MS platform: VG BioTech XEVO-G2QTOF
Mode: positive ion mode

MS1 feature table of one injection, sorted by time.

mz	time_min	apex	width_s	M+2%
231.992	1.29	1.5e2	18	-
113.964	1.33	2.2e2	7	-
202.961	1.34	2.0e2	10	-
133.032	1.35	4.4e2	6	-
335.070	1.35	2.5e2	11	-
440.986	1.35	1.9e2	9	-
336.947	1.35	1.8e2	10	-
263.020	1.37	2.4e2	7	-
223.062	1.37	1.3e2	14	-
162.023	1.38	4.5e2	6	-
189.035	1.38	3.0e2	14	-
131.036	1.38	2.2e2	6	-
158.955	1.38	1.5e2	8	-
233.056	1.40	4.7e2	5	-
231.096	1.40	2.8e2	10	-
115.042	1.40	2.0e2	5	-
426.009	1.40	1.4e2	7	-
148.035	1.41	1.3e2	8	-
162.076	1.45	2.3e2	16	-
137.062	1.45	1.9e2	8	-
284.133	1.45	1.3e2	11	-
215.017	1.47	3.9e2	11	-
158.018	1.47	3.3e2	4	-
407.023	1.47	2.5e2	9	-
204.020	1.47	1.8e2	10	-
154.087	1.47	1.8e2	7	-
176.094	1.47	1.5e2	9	-
440.978	1.48	4.0e2	9	-
391.993	1.48	3.2e2	12	-
287.981	1.48	2.8e2	15	-
68.996	1.48	2.5e2	10	-
277.037	1.48	2.5e2	11	-
242.981	1.48	2.4e2	12	-
204.026	1.48	2.0e2	12	-
435.975	1.50	3.8e2	5	-
68.999	1.50	1.9e2	16	-
212.008	1.51	3.4e2	10	-
263.965	1.51	3.1e2	7	-
189.042	1.51	3.1e2	3	-
186.111	1.51	2.2e2	8	-
164.071	1.51	2.0e2	10	-
130.016	1.51	1.9e2	11	-
87.007	1.51	1.3e2	6	-
193.035	1.53	4.1e2	11	-
120.065	1.53	2.4e2	9	-
442.978	1.53	1.9e2	5	-
395.982	1.53	1.8e2	14	-
172.010	1.53	1.3e2	9	-
143.952	1.53	1.3e2	7	-
187.942	1.54	1.9e2	14	-
232.993	1.58	1.7e2	16	-
242.068	1.58	1.6e2	4	-
187.984	1.58	1.5e2	13	-
344.094	1.58	1.4e2	7	-
188.094	1.58	1.2e2	7	-
190.070	1.59	1.9e2	2	-
188.089	1.60	2.2e2	3	-
332.561	1.60	2.2e2	5	-
241.153	1.60	1.8e2	2	-
160.095	1.60	1.6e2	16	-
127.040	1.60	1.6e2	7	-
182.983	1.61	2.1e2	4	-
291.953	1.62	4.6e2	5	-
186.958	1.62	1.8e2	3	-
98.983	1.62	1.5e2	2	-
160.108	1.62	3.3e2	3	-
215.015	1.62	1.8e2	3	-
173.959	1.62	1.5e2	4	-
332.566	1.62	1.5e2	5	-
68.994	1.62	1.3e2	4	-
130.008	1.63	1.7e2	1	-
98.987	1.63	1.5e2	4	-
187.939	1.63	1.3e2	2	-
172.098	1.63	1.2e2	7	-
114.055	1.64	3.7e2	2	-
242.073	1.64	1.5e2	3	-
335.935	1.64	2.9e2	2	-
123.055	1.64	2.3e2	3	-
127.037	1.64	1.9e2	3	-
287.975	1.64	1.7e2	1	-
229.155	1.64	1.5e2	2	-
183.087	1.64	1.2e2	1	-
174.075	1.65	2.4e2	12	-
287.988	1.65	1.5e2	2	-
160.105	1.65	2.2e2	1	-
113.966	1.65	1.9e2	2	-
437.957	1.65	1.2e2	3	-
158.003	1.66	2.7e2	2	-
437.970	1.66	2.1e2	3	-
135.947	1.66	1.8e2	3	-
277.036	1.67	1.9e2	2	-
115.039	1.67	1.6e2	7	-
202.952	1.67	4.1e2	11	-
114.056	1.67	3.9e2	2	-
165.056	1.67	3.8e2	2	-
189.039	1.67	2.1e2	2	-
263.955	1.68	3.8e2	4	-
128.954	1.68	2.2e2	2	-
186.957	1.68	1.7e2	2	-
143.956	1.69	1.8e2	4	-
